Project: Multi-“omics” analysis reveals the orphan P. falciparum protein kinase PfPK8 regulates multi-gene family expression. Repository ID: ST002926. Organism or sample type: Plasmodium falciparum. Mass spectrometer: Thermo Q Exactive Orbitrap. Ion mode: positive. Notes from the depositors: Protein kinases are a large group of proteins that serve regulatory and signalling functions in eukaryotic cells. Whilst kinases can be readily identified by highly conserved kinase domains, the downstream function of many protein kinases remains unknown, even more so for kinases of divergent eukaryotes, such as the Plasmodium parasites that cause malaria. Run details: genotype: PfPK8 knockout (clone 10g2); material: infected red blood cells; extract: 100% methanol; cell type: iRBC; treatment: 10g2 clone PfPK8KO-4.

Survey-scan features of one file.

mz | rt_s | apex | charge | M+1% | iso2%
760.727 | 267 | 2.4e6 | 1 | 39 | -
658.819 | 267 | 2.2e6 | - | - | -
662.819 | 267 | 2.2e6 | - | - | -
666.421 | 267 | 2.0e6 | - | - | -
645.609 | 267 | 1.8e6 | - | - | -
636.804 | 267 | 1.7e6 | - | - | -
640.407 | 267 | 1.4e6 | - | - | -
649.810 | 268 | 3.9e6 | - | - | -
649.608 | 268 | 3.8e6 | - | - | -
632.401 | 268 | 3.3e6 | - | - | -
664.419 | 268 | 2.6e6 | - | - | -
661.084 | 268 | 2.5e6 | - | - | -
685.543 | 268 | 2.5e6 | - | - | -
632.001 | 268 | 2.4e6 | - | - | -
667.220 | 268 | 2.4e6 | - | - | -
676.428 | 268 | 2.3e6 | - | - | -
649.911 | 268 | 2.1e6 | - | - | -
705.334 | 268 | 1.8e6 | - | - | -
685.133 | 268 | 1.7e6 | - | - | -
695.439 | 268 | 1.6e6 | - | - | -
709.893 | 268 | 1.6e6 | - | - | -
715.228 | 268 | 1.5e6 | - | - | -
658.616 | 269 | 3.1e6 | - | - | -
654.413 | 269 | 2.4e6 | - | - | -
689.234 | 269 | 2.0e6 | - | - | -
729.576 | 269 | 1.8e6 | - | - | -
693.936 | 269 | 1.7e6 | - | - | -
644.317 | 269 | 1.6e6 | - | - | -
645.408 | 270 | 2.5e6 | - | - | -
680.329 | 270 | 2.3e6 | - | - | -
631.955 | 270 | 2.2e6 | - | - | -
667.320 | 271 | 3.2e6 | - | - | -
640.706 | 271 | 2.7e6 | - | - | -
684.931 | 271 | 1.7e6 | - | - | -
636.960 | 271 | 1.6e6 | - | - | -
680.929 | 271 | 1.5e6 | - | - | -
690.322 | 271 | 1.4e6 | - | - | -
654.113 | 271 | 3.8e6 | - | - | -
645.509 | 271 | 2.8e6 | - | - | -
646.298 | 271 | 1.6e6 | - | - | -
618.791 | 271 | 1.6e6 | - | - | -
636.404 | 272 | 3.8e6 | 2 | 52 | -
651.300 | 272 | 2.7e6 | - | - | -
661.195 | 272 | 2.3e6 | - | - | -
690.771 | 272 | 2.0e6 | - | - | -
705.223 | 272 | 1.5e6 | - | - | -
644.408 | 272 | 1.5e6 | - | - | -
671.624 | 273 | 1.9e6 | 2 | 56 | -
705.444 | 273 | 1.9e6 | - | - | -
693.638 | 273 | 1.9e6 | - | - | -
671.202 | 273 | 1.7e6 | - | - | -
624.214 | 273 | 1.4e6 | - | - | -
675.649 | 274 | 2.3e6 | - | - | -
623.496 | 274 | 2.0e6 | - | - | -
671.314 | 274 | 1.7e6 | - | - | -
640.405 | 274 | 1.6e6 | - | - | -
654.213 | 275 | 3.8e6 | - | - | -
658.717 | 275 | 3.0e6 | - | - | -
618.893 | 275 | 2.3e6 | - | - | -
645.109 | 275 | 1.9e6 | - | - | -
670.756 | 275 | 1.9e6 | - | - | -
689.335 | 275 | 1.8e6 | - | - | -
662.717 | 276 | 1.4e6 | - | - | -
671.923 | 277 | 2.1e6 | - | - | -
652.506 | 277 | 1.7e6 | - | - | -
627.898 | 277 | 1.5e6 | - | - | -
671.724 | 280 | 2.0e6 | - | - | -
522.355 | 281 | 3.4e6 | 1 | 36 | -
189.112 | 281 | 1.4e6 | - | - | -
632.200 | 282 | 2.9e6 | - | - | -
524.371 | 282 | 2.1e6 | - | - | -
663.320 | 282 | 1.6e6 | - | - | -
496.340 | 286 | 4.0e6 | - | - | -
466.329 | 287 | 2.2e6 | - | - | -
760.438 | 287 | 2.1e6 | - | - | -
480.345 | 287 | 2.1e6 | - | - | -
469.339 | 287 | 1.5e6 | - | - | -
373.233 | 288 | 4.3e7 | 1 | 18 | 3
679.511 | 288 | 3.9e7 | 1 | 46 | 10
470.370 | 288 | 8.4e6 | 1 | 25 | -
372.249 | 288 | 7.8e6 | - | - | -
453.845 | 288 | 5.1e6 | - | - | -
696.539 | 288 | 4.5e6 | 1 | 51 | -
636.336 | 288 | 4.4e6 | 1 | 34 | -
413.288 | 288 | 3.7e6 | 2 | 42 | -
599.401 | 288 | 3.5e6 | - | - | -
485.333 | 288 | 2.4e6 | - | - | -
299.220 | 288 | 2.3e6 | - | - | -
276.728 | 288 | 2.2e6 | 2 | 18 | -
358.233 | 288 | 1.8e6 | - | - | -
356.254 | 288 | 1.5e6 | - | - | -
456.245 | 288 | 1.4e6 | - | - | -
340.259 | 289 | 7.3e7 | 2 | 41 | -
453.343 | 289 | 4.7e7 | 1 | 26 | 4
476.250 | 289 | 1.6e7 | 1 | 25 | 6
530.282 | 289 | 1.2e7 | 1 | 30 | 6
393.223 | 289 | 1.8e6 | - | - | -
243.170 | 290 | 2.1e6 | - | - | -
412.797 | 290 | 1.7e6 | - | - | -
526.374 | 290 | 1.4e6 | - | - | -
